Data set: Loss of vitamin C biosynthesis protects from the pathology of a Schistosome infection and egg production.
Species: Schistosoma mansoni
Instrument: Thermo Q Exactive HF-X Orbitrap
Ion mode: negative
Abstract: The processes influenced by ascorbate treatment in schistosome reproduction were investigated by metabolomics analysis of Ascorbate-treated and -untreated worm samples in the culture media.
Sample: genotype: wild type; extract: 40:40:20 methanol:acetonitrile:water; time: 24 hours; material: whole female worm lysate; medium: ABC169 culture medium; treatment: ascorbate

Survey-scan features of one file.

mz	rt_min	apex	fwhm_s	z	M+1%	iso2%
117.034	2.76	5.9e5	5	-	-	-
249.981	2.76	5.9e5	28	-	-	-
263.140	2.76	5.7e5	6	-	-	-
194.082	2.76	5.7e5	5	-	-	-
167.071	2.76	5.3e5	10	-	-	-
154.087	2.76	5.3e5	6	-	-	-
269.104	2.76	5.1e5	8	-	-	-
116.025	2.76	5.0e5	3	-	-	-
155.071	2.76	4.9e5	10	-	-	-
96.960	2.76	4.9e5	7	-	-	-
492.346	2.76	4.8e5	6	-	-	-
93.035	2.76	4.7e5	7	-	-	-
498.290	2.76	4.7e5	6	-	-	-
240.161	2.76	4.6e5	5	-	-	-
197.082	2.76	4.5e5	7	-	-	-
95.025	2.76	4.3e5	7	-	-	-
162.903	2.76	3.8e5	9	-	-	-
237.125	2.76	3.8e5	10	-	-	-
366.081	2.76	3.8e5	6	-	-	-
509.762	2.76	3.7e5	6	-	-	-
217.108	2.76	3.7e5	6	-	-	-
181.062	2.76	3.5e5	5	-	-	-
225.113	2.76	3.4e5	7	-	-	-
183.066	2.76	3.1e5	7	-	-	-
910.554	2.76	3.0e5	5	-	-	-
225.077	2.76	2.9e5	14	-	-	-
276.112	2.76	2.9e5	8	-	-	-
295.113	2.76	2.9e5	6	-	-	-
199.061	2.76	2.8e5	9	-	-	-
105.960	2.76	2.6e5	7	-	-	-
538.351	2.76	2.2e5	6	-	-	-
227.093	2.76	2.0e5	9	-	-	-
528.309	2.78	1.7e6	6	1	29	-
131.071	2.78	1.5e6	18	-	-	-
630.378	2.78	1.0e6	6	-	-	-
261.128	2.78	1.0e6	6	-	-	-
497.167	2.78	9.9e5	7	1	27	-
279.081	2.78	9.8e5	6	-	-	-
857.520	2.78	9.5e5	5	-	-	-
658.409	2.78	9.1e5	6	-	-	-
